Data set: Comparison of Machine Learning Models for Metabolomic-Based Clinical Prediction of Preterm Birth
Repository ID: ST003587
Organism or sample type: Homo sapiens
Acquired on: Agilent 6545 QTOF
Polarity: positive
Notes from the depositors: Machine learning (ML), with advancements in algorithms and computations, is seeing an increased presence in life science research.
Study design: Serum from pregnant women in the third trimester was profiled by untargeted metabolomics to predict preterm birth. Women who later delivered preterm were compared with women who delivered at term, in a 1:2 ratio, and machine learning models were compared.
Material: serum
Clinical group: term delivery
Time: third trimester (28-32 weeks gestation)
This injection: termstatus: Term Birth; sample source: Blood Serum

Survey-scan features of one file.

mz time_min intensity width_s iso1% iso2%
388.211 14.65 5.3e2 17 - -
619.489 14.68 8.4e2 6 39 -
241.889 14.70 3.3e2 7 - -
86.941 14.71 5.4e2 17 - -
244.885 14.71 8.5e2 14 - -
252.972 14.71 5.7e2 27 - -
185.989 14.72 1.2e3 16 - -
187.983 14.72 8.8e2 13 - -
118.086 14.72 5.3e2 14 - -
74.938 14.72 4.5e2 11 - -
127.971 14.72 3.6e2 13 - -
246.880 14.72 3.6e2 14 - -
128.963 14.73 1.1e3 14 - -
84.946 14.73 1.5e3 15 - -
75.945 14.73 8.1e2 13 - -
116.972 14.73 5.7e2 29 - -
83.996 14.73 4.4e2 7 - -
453.783 14.73 3.5e2 9 - -
190.978 14.73 3.1e2 7 - -
294.938 14.73 3.0e2 3 - -
146.956 14.74 3.4e2 12 - -
142.991 14.74 1.6e3 16 - -
286.906 14.74 1.4e3 17 22 -
112.018 14.74 6.6e2 13 - -
165.991 14.74 5.6e2 11 - -
79.997 14.74 4.9e2 5 - -
97.953 14.74 4.4e2 8 - -
494.810 14.74 4.3e2 9 - -
247.877 14.74 4.3e2 9 - -
77.940 14.74 3.7e2 2 - -
117.959 14.75 1.2e3 11 - -
188.978 14.75 1.1e3 18 - -
59.930 14.75 4.2e2 14 - -
116.952 14.76 1.6e3 14 - -
162.945 14.76 1.3e3 12 - -
138.980 14.76 1.3e3 8 - -
78.999 14.76 1.2e3 9 - -
57.934 14.76 9.2e2 13 - -
71.990 14.76 7.4e2 9 - -
70.495 14.76 6.2e2 10 - -
215.889 14.76 3.9e2 11 - -
141.983 14.76 1.7e3 15 - -
87.936 14.76 1.4e3 12 - -
92.006 14.76 1.2e3 8 - -
102.954 14.76 7.1e2 15 - -
147.952 14.76 6.2e2 19 - -
111.020 14.77 1.7e3 12 - -
92.503 14.77 1.6e3 9 - -
125.972 14.77 7.8e2 12 - -
71.492 14.77 4.3e2 7 - -
93.503 14.77 4.1e2 9 - -
99.513 14.77 3.8e2 8 - -
115.942 14.77 3.4e2 2 - -
296.294 14.77 3.3e2 9 - -
205.969 14.77 8.2e2 11 - -
302.896 14.77 3.4e2 5 - -
113.947 14.78 6.7e2 18 - -
163.075 14.78 4.5e2 10 - -
158.154 14.78 3.5e2 6 - -
281.247 14.83 1.4e3 10 - -
299.257 14.83 4.2e2 10 - -
415.210 14.86 3.9e2 13 - -
430.912 14.86 3.1e2 5 - -
876.799 14.89 4.0e2 9 - -
619.489 14.89 8.1e2 12 - -
614.533 14.92 5.4e2 9 - -
317.268 14.92 6.9e2 10 - -
620.493 14.93 4.1e2 5 - -
653.427 14.93 1.5e3 11 41 37
395.218 14.97 3.0e2 9 - -
423.250 14.98 3.9e2 18 - -
294.939 14.98 3.2e2 5 - -
380.208 14.99 4.4e2 9 - -
141.958 15.02 4.1e2 6 - -
881.754 15.05 3.9e2 1 - -
294.938 15.05 3.6e2 8 - -
430.911 15.10 3.8e2 24 - -
118.123 15.21 4.5e2 19 - -
143.033 15.21 3.6e2 9 - -
925.013 15.31 3.4e2 10 - -
143.033 15.45 3.6e2 11 - -
925.014 15.56 3.5e2 32 - -
118.123 15.61 3.8e2 23 - -
143.033 15.70 3.0e2 6 - -
338.339 15.80 3.1e2 5 - -
143.033 15.82 3.6e2 4 - -
143.033 15.93 3.4e2 5 - -
430.911 15.99 3.6e2 35 - -
118.123 16.06 5.0e2 15 - -
925.014 16.13 3.5e2 27 - -
143.033 16.15 3.3e2 5 - -
967.063 16.26 3.0e2 5 - -
143.033 16.31 3.8e2 5 - -
338.340 16.36 3.4e2 2 - -
118.123 16.37 3.7e2 12 - -
430.911 16.41 3.4e2 6 - -
118.123 16.50 3.7e2 5 - -
430.912 16.59 3.5e2 3 - -
294.938 16.61 3.3e2 16 - -
338.340 16.64 3.9e2 5 - -
143.033 16.66 4.6e2 14 - -
118.123 16.67 3.6e2 9 - -
430.910 16.68 3.1e2 3 - -
925.014 16.82 3.4e2 30 - -
430.911 16.83 3.0e2 9 - -
430.911 16.90 3.1e2 3 - -
294.937 17.01 4.2e2 3 - -
294.938 17.07 3.0e2 2 - -
143.033 17.11 3.6e2 14 - -
338.340 17.19 3.4e2 7 - -
294.938 17.26 3.0e2 3 - -
143.033 17.37 3.9e2 4 - -
294.938 17.37 3.1e2 5 - -
925.014 17.41 3.7e2 29 - -
143.033 17.47 4.1e2 2 - -
118.123 17.51 3.9e2 47 - -
430.911 17.51 3.7e2 9 - -
430.912 17.67 3.5e2 6 - -
143.033 17.84 3.9e2 4 - -
338.340 17.87 3.4e2 4 - -
118.123 17.90 4.0e2 51 - -
430.911 17.92 3.0e2 7 - -
294.938 17.97 3.0e2 3 - -
430.911 18.03 3.4e2 7 - -
294.938 18.09 3.1e2 6 - -
143.033 18.20 3.9e2 32 - -
430.911 18.31 3.2e2 10 - -
430.912 18.43 3.4e2 7 - -
294.938 18.49 3.4e2 6 - -
118.123 18.70 3.8e2 11 - -
430.911 18.74 3.3e2 10 - -
294.938 18.86 3.3e2 8 - -
